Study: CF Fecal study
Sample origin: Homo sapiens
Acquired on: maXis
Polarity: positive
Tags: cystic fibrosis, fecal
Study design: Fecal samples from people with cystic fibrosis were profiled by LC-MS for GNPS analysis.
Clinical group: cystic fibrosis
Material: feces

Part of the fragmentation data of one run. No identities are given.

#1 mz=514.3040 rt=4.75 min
| m/z | rel. int. |
|---|---|
| 133.085 | 46 |
| 177.111 | 57 |
| 221.137 | 32 |
| 243.149 | 35 |
| 494.299 | 30 |
| 502.811 | 67 |
| 503.315 | 100 |
| 503.814 | 39 |
| 511.325 | 29 |
| 511.829 | 31 |

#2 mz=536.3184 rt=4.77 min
| m/z | rel. int. |
|---|---|
| 133.086 | 60 |
| 177.112 | 40 |
| 221.134 | 27 |
| 516.817 | 27 |
| 524.826 | 71 |
| 525.329 | 100 |
| 525.830 | 53 |
| 533.341 | 38 |
| 533.841 | 61 |
| 534.344 | 26 |

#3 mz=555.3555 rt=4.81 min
| m/z | rel. int. |
|---|---|
| 102.066 | 15 |
| 133.085 | 45 |
| 177.112 | 20 |
| 221.138 | 12 |
| 538.327 | 19 |
| 538.825 | 12 |
| 546.841 | 100 |
| 547.343 | 53 |
| 547.844 | 16 |
| 555.354 | 81 |

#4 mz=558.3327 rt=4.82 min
| m/z | rel. int. |
|---|---|
| 133.085 | 52 |
| 177.111 | 43 |
| 221.137 | 22 |
| 538.327 | 25 |
| 546.840 | 61 |
| 547.343 | 100 |
| 547.846 | 65 |
| 555.352 | 86 |
| 555.856 | 65 |
| 556.358 | 61 |

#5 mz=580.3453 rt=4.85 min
| m/z | rel. int. |
|---|---|
| 133.086 | 47 |
| 177.111 | 27 |
| 221.136 | 17 |
| 568.853 | 97 |
| 569.356 | 72 |
| 569.859 | 46 |
| 570.359 | 17 |
| 577.366 | 100 |
| 577.869 | 79 |
| 578.369 | 60 |

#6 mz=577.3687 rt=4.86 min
| m/z | rel. int. |
|---|---|
| 102.067 | 16 |
| 124.080 | 11 |
| 133.085 | 51 |
| 177.111 | 22 |
| 221.138 | 10 |
| 560.335 | 12 |
| 568.855 | 73 |
| 569.356 | 51 |
| 569.856 | 17 |
| 577.368 | 100 |

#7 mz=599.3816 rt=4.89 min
| m/z | rel. int. |
|---|---|
| 102.067 | 10 |
| 124.079 | 11 |
| 133.086 | 52 |
| 155.098 | 9 |
| 177.112 | 30 |
| 221.138 | 8 |
| 590.867 | 61 |
| 591.370 | 58 |
| 591.866 | 17 |
| 599.381 | 100 |

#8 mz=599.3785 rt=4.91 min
| m/z | rel. int. |
|---|---|
| 102.066 | 14 |
| 124.080 | 12 |
| 133.084 | 40 |
| 177.112 | 17 |
| 221.138 | 8 |
| 582.349 | 10 |
| 590.861 | 66 |
| 591.365 | 43 |
| 591.870 | 13 |
| 599.378 | 100 |

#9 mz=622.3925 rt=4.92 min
| m/z | rel. int. |
|---|---|
| 133.084 | 54 |
| 155.099 | 14 |
| 177.110 | 48 |
| 221.134 | 14 |
| 295.690 | 10 |
| 604.358 | 9 |
| 612.878 | 100 |
| 613.377 | 50 |
| 613.880 | 27 |
| 622.393 | 72 |

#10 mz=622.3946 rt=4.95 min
| m/z | rel. int. |
|---|---|
| 124.079 | 14 |
| 133.084 | 73 |
| 134.090 | 13 |
| 155.098 | 18 |
| 177.113 | 26 |
| 265.165 | 13 |
| 612.875 | 100 |
| 613.381 | 59 |
| 613.879 | 49 |
| 622.396 | 64 |

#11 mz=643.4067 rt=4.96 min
| m/z | rel. int. |
|---|---|
| 102.067 | 7 |
| 124.080 | 9 |
| 133.085 | 29 |
| 177.112 | 15 |
| 333.063 | 61 |
| 334.064 | 9 |
| 634.891 | 28 |
| 635.395 | 18 |
| 635.889 | 8 |
| 643.406 | 100 |

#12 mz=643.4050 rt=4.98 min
| m/z | rel. int. |
|---|---|
| 102.066 | 17 |
| 133.085 | 46 |
| 177.111 | 20 |
| 199.126 | 12 |
| 333.062 | 73 |
| 334.067 | 14 |
| 634.894 | 36 |
| 635.390 | 18 |
| 635.897 | 12 |
| 643.405 | 100 |

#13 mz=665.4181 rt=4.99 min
| m/z | rel. int. |
|---|---|
| 102.066 | 11 |
| 133.086 | 32 |
| 134.090 | 9 |
| 146.094 | 8 |
| 155.098 | 6 |
| 177.110 | 21 |
| 656.906 | 32 |
| 657.408 | 21 |
| 658.424 | 8 |
| 665.419 | 100 |

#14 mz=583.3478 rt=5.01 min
| m/z | rel. int. |
|---|---|
| 133.085 | 48 |
| 145.049 | 48 |
| 177.111 | 27 |
| 524.824 | 14 |
| 565.826 | 17 |
| 566.325 | 22 |
| 574.837 | 24 |
| 575.010 | 16 |
| 575.342 | 15 |
| 583.345 | 100 |

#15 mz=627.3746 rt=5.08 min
| m/z | rel. int. |
|---|---|
| 99.042 | 12 |
| 133.085 | 60 |
| 145.048 | 43 |
| 155.099 | 18 |
| 177.111 | 37 |
| 609.853 | 10 |
| 618.867 | 16 |
| 619.360 | 16 |
| 624.714 | 16 |
| 627.375 | 100 |

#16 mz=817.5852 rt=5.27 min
| m/z | rel. int. |
|---|---|
| 147.115 | 5 |
| 247.168 | 7 |
| 319.244 | 5 |
| 337.254 | 21 |
| 355.264 | 84 |
| 356.266 | 19 |
| 373.274 | 100 |
| 374.278 | 28 |
| 391.284 | 17 |
| 392.291 | 6 |

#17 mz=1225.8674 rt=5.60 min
| m/z | rel. int. |
|---|---|
| 355.265 | 93 |
| 356.267 | 29 |
| 373.275 | 100 |
| 374.278 | 27 |
| 391.285 | 16 |
| 799.570 | 6 |
| 800.573 | 4 |
| 817.586 | 75 |
| 818.586 | 45 |
| 819.589 | 11 |

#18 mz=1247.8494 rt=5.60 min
| m/z | rel. int. |
|---|---|
| 355.262 | 7 |
| 373.271 | 8 |
| 431.278 | 100 |
| 432.279 | 31 |
| 433.278 | 5 |
| 449.285 | 8 |
| 839.563 | 51 |
| 840.567 | 22 |
| 841.564 | 7 |

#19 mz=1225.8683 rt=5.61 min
| m/z | rel. int. |
|---|---|
| 355.264 | 94 |
| 356.266 | 25 |
| 373.275 | 100 |
| 374.277 | 29 |
| 391.283 | 16 |
| 799.568 | 6 |
| 817.583 | 76 |
| 818.586 | 54 |
| 819.588 | 13 |

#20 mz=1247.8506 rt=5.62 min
| m/z | rel. int. |
|---|---|
| 355.261 | 7 |
| 373.270 | 4 |
| 374.276 | 4 |
| 431.275 | 100 |
| 432.277 | 25 |
| 449.285 | 10 |
| 839.563 | 48 |
| 840.566 | 23 |
| 841.563 | 6 |

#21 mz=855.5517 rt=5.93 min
| m/z | rel. int. |
|---|---|
| 447.273 | 100 |
| 448.277 | 22 |
| 449.269 | 9 |
| 583.224 | 6 |
| 855.550 | 17 |

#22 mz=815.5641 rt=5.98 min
| m/z | rel. int. |
|---|---|
| 245.151 | 26 |
| 271.167 | 27 |
| 335.236 | 36 |
| 353.247 | 100 |
| 354.248 | 29 |
| 355.262 | 54 |
| 371.256 | 39 |
| 373.271 | 30 |
| 389.267 | 88 |
| 813.551 | 30 |

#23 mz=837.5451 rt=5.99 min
| m/z | rel. int. |
|---|---|
| 429.261 | 100 |
| 430.265 | 26 |
| 431.273 | 6 |
| 447.271 | 13 |
| 448.271 | 7 |
| 835.532 | 29 |
| 837.541 | 7 |

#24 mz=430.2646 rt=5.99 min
| m/z | rel. int. |
|---|---|
| 353.246 | 16 |
| 375.276 | 22 |
| 392.273 | 16 |
| 393.267 | 15 |
| 419.249 | 17 |
| 428.298 | 13 |
| 430.263 | 100 |

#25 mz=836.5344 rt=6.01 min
| m/z | rel. int. |
|---|---|
| 429.261 | 100 |
| 430.264 | 21 |
| 431.267 | 6 |
| 447.271 | 8 |
| 836.537 | 12 |

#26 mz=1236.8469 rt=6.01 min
| m/z | rel. int. |
|---|---|
| 353.246 | 75 |
| 371.257 | 27 |
| 389.268 | 90 |
| 407.278 | 66 |
| 424.307 | 75 |
| 425.309 | 26 |
| 429.261 | 51 |
| 830.578 | 100 |
| 831.579 | 40 |
| 835.530 | 26 |

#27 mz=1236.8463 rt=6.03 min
| m/z | rel. int. |
|---|---|
| 353.247 | 45 |
| 389.268 | 68 |
| 407.278 | 76 |
| 424.305 | 79 |
| 425.307 | 43 |
| 429.261 | 69 |
| 813.543 | 34 |
| 830.576 | 100 |
| 831.578 | 67 |
| 835.527 | 34 |

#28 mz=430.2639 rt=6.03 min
| m/z | rel. int. |
|---|---|
| 356.264 | 21 |
| 374.282 | 13 |
| 430.264 | 100 |

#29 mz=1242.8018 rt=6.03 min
| m/z | rel. int. |
|---|---|
| 389.266 | 11 |
| 424.306 | 11 |
| 425.307 | 10 |
| 429.260 | 100 |
| 430.263 | 32 |
| 830.578 | 11 |
| 831.579 | 14 |
| 835.530 | 77 |
| 836.534 | 38 |
| 837.528 | 17 |

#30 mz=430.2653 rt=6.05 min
| m/z | rel. int. |
|---|---|
| 429.260 | 100 |
| 430.263 | 32 |
